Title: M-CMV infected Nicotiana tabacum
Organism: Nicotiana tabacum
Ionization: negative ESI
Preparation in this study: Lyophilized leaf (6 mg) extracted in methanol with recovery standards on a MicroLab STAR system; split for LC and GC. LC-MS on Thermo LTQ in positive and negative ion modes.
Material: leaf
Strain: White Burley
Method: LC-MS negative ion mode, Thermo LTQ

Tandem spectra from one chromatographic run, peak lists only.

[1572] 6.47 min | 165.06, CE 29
                MZ relative abundance
=====================================
             73.82                298
             86.65                262
             92.88                676
            100.81                583
            101.79                736
            102.92                255
            120.83                646
            132.88                896
            133.83                509
            135.80                377
            136.92                999
            146.96                463
            148.90                651
            164.96                378

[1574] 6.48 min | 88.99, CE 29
                MZ relative abundance
=====================================
             74.98                  1
             88.70                999

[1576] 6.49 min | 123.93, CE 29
                MZ relative abundance
=====================================
             61.70                999
             78.34                 36
             79.53                688
             91.63                 69
             92.83                 58
            103.76                 71
            104.86                284
            105.76                 54
            123.85                358

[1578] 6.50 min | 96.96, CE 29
                MZ relative abundance
=====================================
             52.59                 33
             96.73                999

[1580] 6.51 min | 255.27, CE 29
                MZ relative abundance
=====================================
            193.14                 33
            209.10                 39
            210.16                 41
            211.00                113
            213.16                 16
            224.93                 56
            227.39                 37
            228.86                 24
            234.16                 46
            237.15                129
            238.08                 48
            240.13                 20
            240.91                 39
            255.25                999

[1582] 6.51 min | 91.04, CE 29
                MZ relative abundance
=====================================
             89.89                134
             90.68                999

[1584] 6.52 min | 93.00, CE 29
                MZ relative abundance
=====================================
             61.89                  1
             73.00                  2
             92.78                999

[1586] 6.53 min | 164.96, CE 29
                MZ relative abundance
=====================================
             73.67                358
             74.83                254
             86.86                320
             92.81                768
            100.00                272
            100.85                417
            101.92                659
            120.89                803
            132.93                999
            136.29                571
            136.99                868
            146.96                337
            148.89                988
            164.87                446

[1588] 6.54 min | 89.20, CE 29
                MZ relative abundance
=====================================
             87.82                 17
             88.72                999

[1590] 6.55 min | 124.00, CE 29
                MZ relative abundance
=====================================
             61.75                999
             79.58                787
             92.02                 42
             92.83                 42
            104.90                171
            123.86                409

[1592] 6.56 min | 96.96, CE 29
                MZ relative abundance
=====================================
             52.70                 31
             96.73                999

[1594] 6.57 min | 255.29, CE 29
                MZ relative abundance
=====================================
             88.90                 45
            139.09                 60
            209.32                 38
            210.00                 48
            210.87                129
            211.90                 73
            222.99                 55
            224.75                 41
            229.10                137
            237.11                359
            237.99                 76
            241.02                 71
            242.02                162
            255.15                999

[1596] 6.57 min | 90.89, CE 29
                MZ relative abundance
=====================================
             89.93                116
             90.67                999

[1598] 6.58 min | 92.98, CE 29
                MZ relative abundance
=====================================
             59.07                  1
             60.94                  3
             92.74                999

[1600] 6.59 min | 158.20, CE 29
                MZ relative abundance
=====================================
             97.03                  6
            111.82                 21
            112.86                 17
            138.92                 16
            158.07                999

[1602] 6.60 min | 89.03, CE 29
                MZ relative abundance
=====================================
             75.93                  1
             88.68                999

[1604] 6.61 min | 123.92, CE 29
                MZ relative abundance
=====================================
             61.83                999
             79.60                887
            104.67                117
            123.89                481

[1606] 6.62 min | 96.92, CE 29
                MZ relative abundance
=====================================
             52.63                 37
             96.76                999

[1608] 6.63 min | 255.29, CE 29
                MZ relative abundance
=====================================
            209.89                 83
            211.05                172
            224.24                 67
            225.13                 80
            227.95                 84
            231.78                 78
            235.59                164
            237.11                391
            237.74                137
            238.54                 91
            240.78                105
            241.60                169
            245.92                 68
            255.26                999

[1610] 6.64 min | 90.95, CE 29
                MZ relative abundance
=====================================
             76.95                  1
             88.94                  4
             90.73                999

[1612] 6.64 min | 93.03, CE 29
                MZ relative abundance
=====================================
             73.88                  3
             92.68                999

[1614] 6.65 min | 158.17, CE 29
                MZ relative abundance
=====================================
            111.73                 31
            112.83                 13
            138.95                  9
            158.11                999

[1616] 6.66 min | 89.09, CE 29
                MZ relative abundance
=====================================
             87.68                 49
             88.68                999

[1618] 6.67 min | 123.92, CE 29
                MZ relative abundance
=====================================
             59.65                 41
             61.64                999
             79.60                903
            103.69                 78
            104.92                155
            123.79                475

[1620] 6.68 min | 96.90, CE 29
                MZ relative abundance
=====================================
             52.79                 19
             96.67                999

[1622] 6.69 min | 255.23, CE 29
                MZ relative abundance
=====================================
             88.75                 30
            155.32                 35
            169.91                 66
            183.06                 42
            211.04                 82
            224.82                 38
            226.12                 93
            233.81                 33
            235.01                 34
            235.89                 93
            237.10                296
            241.29                100
            246.53                 69
            255.31                999

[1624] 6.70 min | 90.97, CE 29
                MZ relative abundance
=====================================
             90.01                 70
             90.84                999

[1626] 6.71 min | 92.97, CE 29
                MZ relative abundance
=====================================
             91.76                 90
             92.77                999

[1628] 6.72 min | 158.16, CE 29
                MZ relative abundance
=====================================
            111.96                 20
            113.01                 14
            139.15                  7
            158.08                999

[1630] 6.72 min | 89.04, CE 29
                MZ relative abundance
=====================================
             74.98                  5
             88.79                999

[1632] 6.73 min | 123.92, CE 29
                MZ relative abundance
=====================================
             61.62                999
             79.66                972
             91.85                 45
             92.88                 32
            104.89                125
            105.80                 35
            123.82                527

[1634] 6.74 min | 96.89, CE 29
                MZ relative abundance
=====================================
             52.65                 39
             96.67                999

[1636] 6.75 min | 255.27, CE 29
                MZ relative abundance
=====================================
             96.79                 21
            183.25                 22
            190.85                 16
            209.25                 28
            211.37                201
            212.55                120
            230.91                 23
            235.30                 45
            237.11                503
            238.15                 85
            241.97                 85
            244.91                 53
            246.89                 67
            255.32                999

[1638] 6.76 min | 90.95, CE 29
                MZ relative abundance
=====================================
             73.05                  1
             76.03                  1
             90.67                999

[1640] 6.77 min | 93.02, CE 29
                MZ relative abundance
=====================================
             73.91                  2
             92.72                999

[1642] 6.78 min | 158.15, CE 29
                MZ relative abundance
=====================================
            111.47                 18
            112.94                 21
            138.77                 11
            158.02                999

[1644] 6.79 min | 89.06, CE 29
                MZ relative abundance
=====================================
             76.96                  1
             88.76                999

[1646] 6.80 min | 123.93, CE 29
                MZ relative abundance
=====================================
             61.79                999
             79.57                634
             91.82                 35
            103.82                 82
            104.66                 44
            123.86                360

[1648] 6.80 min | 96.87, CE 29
                MZ relative abundance
=====================================
             52.75                 33
             96.88                999

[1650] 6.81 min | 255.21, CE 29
                MZ relative abundance
=====================================
             82.97                 27
            192.98                 57
            197.14                 58
            210.88                131
            212.07                 33
            214.12                 57
            222.78                 87
            237.16                268
            240.94                168
            244.92                 55
            246.90                102
            249.98                 52
            251.83                 85
            255.30                999

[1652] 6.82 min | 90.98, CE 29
                MZ relative abundance
=====================================
             58.96                  1
             73.01                  1
             88.92                  3
             90.70                999

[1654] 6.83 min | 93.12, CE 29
                MZ relative abundance
=====================================
             92.75                999

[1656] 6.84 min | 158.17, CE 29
                MZ relative abundance
=====================================
             96.93                 15
            111.75                 21
            112.89                 21
            114.15                  6
            139.00                 15
            140.82                  8
            158.13                999

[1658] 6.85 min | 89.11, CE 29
                MZ relative abundance
=====================================
             87.80                 48
             88.75                999

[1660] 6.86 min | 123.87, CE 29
                MZ relative abundance
=====================================
             59.94                 67
             61.77                891
             79.56                999
             92.83                 40
            103.83                 32
            104.92                 88
            123.79                623

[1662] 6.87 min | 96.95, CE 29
                MZ relative abundance
=====================================
             52.75                 32
             96.81                999

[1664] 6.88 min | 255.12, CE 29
                MZ relative abundance
=====================================
            100.76                 72
            120.87                 68
            193.26                 57
            197.12                 83
            211.91                109
            225.04                 88
            232.86                106
            235.99                 96
            237.00                121
            238.13                 88
            240.92                238
            241.91                 82
            246.84                102
            255.30                999

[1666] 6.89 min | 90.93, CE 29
                MZ relative abundance
=====================================
             58.91                  1
             71.92                  1
             90.74                999

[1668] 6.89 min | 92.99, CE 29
                MZ relative abundance
=====================================
             60.75                 10
             73.88                  6
             92.68                999

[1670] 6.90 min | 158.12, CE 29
                MZ relative abundance
=====================================
            103.02                  5
            111.79                 33
            112.92                 18
            114.95                  7
            139.04                  6
            140.99                  7
            158.08                999

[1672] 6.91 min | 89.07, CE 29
                MZ relative abundance
=====================================
             88.01                100
             88.84                999

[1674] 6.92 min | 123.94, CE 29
                MZ relative abundance
=====================================
             61.78                999
             79.00                 54
             79.67                474
            105.08                 58
            123.95                360

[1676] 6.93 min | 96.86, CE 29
                MZ relative abundance
=====================================
             52.71                 35
             96.66                999

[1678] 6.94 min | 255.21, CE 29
                MZ relative abundance
=====================================
            174.88                 60
            210.23                112
            212.15                 58
            216.25                 91
            225.33                 68
            226.38                 82
            227.08                142
            233.01                 86
            235.91                 67
            237.07                411
            240.99                235
            243.00                 55
            245.02                144
            255.11                999

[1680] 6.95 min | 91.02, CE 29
                MZ relative abundance
=====================================
             89.92                 44
             90.88                999

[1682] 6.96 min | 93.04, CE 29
                MZ relative abundance
=====================================
             72.88                  2
             92.80                999

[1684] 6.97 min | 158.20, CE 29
                MZ relative abundance
=====================================
             96.96                  7
            111.80                 18
            112.90                 22
            138.88                  7
            139.83                  5
            158.02                999

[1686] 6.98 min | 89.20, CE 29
                MZ relative abundance
=====================================
             88.74                999

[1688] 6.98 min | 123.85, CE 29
                MZ relative abundance
=====================================
             59.68                 31
             61.64                999
             79.64                792
            104.98                 84
            123.85                457

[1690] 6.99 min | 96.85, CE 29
                MZ relative abundance
=====================================
             52.71                 42
             96.64                999

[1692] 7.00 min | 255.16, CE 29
                MZ relative abundance
=====================================
            153.95                 57
            202.99                 45
            210.37                 50
            211.04                158
            212.09                 43
            229.19                 31
            231.97                156
            234.37                129
            235.91                 49
            237.14                465
            240.78                 53
            241.70                115
            255.26                999

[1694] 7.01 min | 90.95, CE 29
                MZ relative abundance
=====================================
             72.00                  1
             90.63                999

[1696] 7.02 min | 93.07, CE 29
                MZ relative abundance
=====================================
             92.03                108
             92.73                999

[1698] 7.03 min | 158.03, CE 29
                MZ relative abundance
=====================================
            110.98                  6
            111.84                 20
            112.90                 14
            128.95                  6
            138.98                 11
            158.00                999

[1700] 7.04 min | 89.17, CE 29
                MZ relative abundance
=====================================
             70.89                999

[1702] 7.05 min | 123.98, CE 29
                MZ relative abundance
=====================================
             61.81                999
             79.04                191
             79.70                871
             92.84                 56
            103.85                 47
            104.98                 81
            123.70                682

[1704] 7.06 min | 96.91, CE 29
                MZ relative abundance
=====================================
             52.66                 42
             96.71                999

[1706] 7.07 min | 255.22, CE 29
                MZ relative abundance
=====================================
            140.00                 49
            178.44                 49
            209.00                 40
            210.42                 74
            211.18                 98
            223.14                102
            225.99                 75
            227.88                 82
            232.25                172
            234.16                 30
            237.11                451
            242.79                 33
            246.07                 42
            255.25                999

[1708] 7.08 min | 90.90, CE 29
                MZ relative abundance
=====================================
             72.05                  1
             72.97                  1
             90.75                999

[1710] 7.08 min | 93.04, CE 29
                MZ relative abundance
=====================================
             91.77                 70
             92.72                999

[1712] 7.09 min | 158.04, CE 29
                MZ relative abundance
=====================================
            110.96                  5
            111.90                 21
            112.91                 27
            138.98                 17
            139.86                 11
            158.07                999

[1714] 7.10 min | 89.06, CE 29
                MZ relative abundance
=====================================
             88.70                999

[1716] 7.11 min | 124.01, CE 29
                MZ relative abundance
=====================================
             61.73                999
             79.73                781
            123.80                419

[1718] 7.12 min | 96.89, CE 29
                MZ relative abundance
=====================================
             52.66                 31
             96.74                999

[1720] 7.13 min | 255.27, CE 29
                MZ relative abundance
=====================================
             88.75                 26
            171.26                 39
            197.11                 37
            209.16                 39
            210.56                 46
            211.26                 41
            212.70                 80
            230.92                 50
            234.76                 63
            236.92                215
            238.37                 72
            241.11                115
            242.91                 45
            255.18                999

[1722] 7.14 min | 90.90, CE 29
                MZ relative abundance
=====================================
             90.74                999

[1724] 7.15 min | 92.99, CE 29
                MZ relative abundance
=====================================
             58.90                  2
             59.91                  4
             92.82                999

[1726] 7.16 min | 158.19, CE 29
                MZ relative abundance
=====================================
             96.94                 11
            111.85                 26
            112.82                 13
            114.88                  6
            129.04                  5
            138.90                 13
            158.11                999

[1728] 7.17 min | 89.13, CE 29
                MZ relative abundance
=====================================
             87.91                 43
             88.79                999

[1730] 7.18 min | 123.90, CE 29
                MZ relative abundance
=====================================
             61.71                999
             78.16                 31
             79.55                599
            103.78                 34
            104.79                 32
            105.86                 59
            123.86                421

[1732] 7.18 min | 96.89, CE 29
                MZ relative abundance
=====================================
             52.69                 34
             96.66                999

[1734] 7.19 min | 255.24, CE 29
                MZ relative abundance
=====================================
            162.00                 87
            207.22                 58
            209.04                 33
            211.06                103
            228.70                 49
            231.95                 45
            234.04                 70
            237.09                268
            241.71                159
            244.84                 53
            245.71                103
            251.60                119
            253.31                 93
            255.26                999

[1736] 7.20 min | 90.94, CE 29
                MZ relative abundance
=====================================
             58.89                  1
             71.99                  1
             90.78                999

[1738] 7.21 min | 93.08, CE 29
                MZ relative abundance
=====================================
             59.97                  1
             60.91                  3
             92.70                999

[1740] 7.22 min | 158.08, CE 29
                MZ relative abundance
=====================================
            111.76                 17
            112.89                 37
            128.86                  8
            139.01                 13
            140.17                  5
            158.08                999

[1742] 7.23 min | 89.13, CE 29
                MZ relative abundance
=====================================
             88.69                999

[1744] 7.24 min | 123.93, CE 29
                MZ relative abundance
=====================================
             59.68                 30
             61.77                999
             79.58                989
             91.67                 36
            103.79                 50
            104.65                 62
            123.87                446

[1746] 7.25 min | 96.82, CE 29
                MZ relative abundance
=====================================
             52.67                 33
             96.80                999

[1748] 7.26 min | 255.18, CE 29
                MZ relative abundance
=====================================
            152.88                 44
            154.92                 29
            171.19                 41
            177.93                 30
            180.96                 30
            185.93                 39
            211.09                256
            226.14                 64
            234.60                 48
            237.18                587
            241.25                435
            242.05                 34
            245.37                 58
            255.11                999

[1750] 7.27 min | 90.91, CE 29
                MZ relative abundance
=====================================
             90.83                999

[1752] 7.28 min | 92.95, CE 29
                MZ relative abundance
=====================================
             60.99                  3
             73.96                  1
             92.78                999
